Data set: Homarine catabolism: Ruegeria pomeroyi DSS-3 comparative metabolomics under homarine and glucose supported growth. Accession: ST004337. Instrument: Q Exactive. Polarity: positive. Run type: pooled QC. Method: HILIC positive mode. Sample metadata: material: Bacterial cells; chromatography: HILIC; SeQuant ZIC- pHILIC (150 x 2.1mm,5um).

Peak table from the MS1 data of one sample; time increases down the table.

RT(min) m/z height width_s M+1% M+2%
2.23 151.096 1.6e6 3 7 2
2.23 168.123 7.9e5 3 6 17
2.23 314.185 3.1e5 3 - -
2.23 249.133 2.2e5 3 13 -
2.23 264.107 1.7e5 3 9 -
2.23 132.102 1.9e5 4 7 -
2.25 100.076 3.7e5 8 6 -
2.31 86.061 1.9e5 94 - -
2.41 124.039 4.2e5 16 - -
2.48 200.237 8.0e5 52 - -
2.52 118.065 2.8e5 34 - -
2.76 123.055 3.1e5 20 8 -
2.97 118.065 2.8e5 7 - -
3.03 118.065 2.8e5 51 - -
3.43 171.084 1.3e6 21 - -
3.43 153.074 7.0e5 21 - -
3.69 170.081 1.2e6 14 - -
3.70 152.070 1.6e5 14 - -
3.86 87.092 4.7e5 1 - -
3.86 101.071 3.3e5 1 - -
3.86 141.113 2.8e5 57 6 -
3.90 118.065 2.5e5 4 - -
4.11 164.101 3.1e5 7 11 -
4.13 130.159 3.3e6 8 9 -
4.13 181.127 1.1e6 7 9 -
4.13 144.175 2.2e5 10 - -
4.48 118.065 2.9e5 45 - -
4.53 88.076 4.3e5 14 5 -
4.64 166.080 5.2e5 46 - -
4.64 383.153 1.7e5 44 15 -
4.84 87.092 4.6e6 1 - -
4.84 568.296 1.6e6 1 27 -
4.84 101.071 1.4e6 1 - -
4.84 97.076 6.8e5 1 - -
4.84 111.092 6.3e5 1 - -
4.84 85.077 5.9e5 1 - -
4.84 103.087 5.3e5 1 - -
4.84 73.077 3.1e5 1 - -
4.84 98.072 2.8e5 1 - -
4.84 141.113 2.7e5 1 3 -
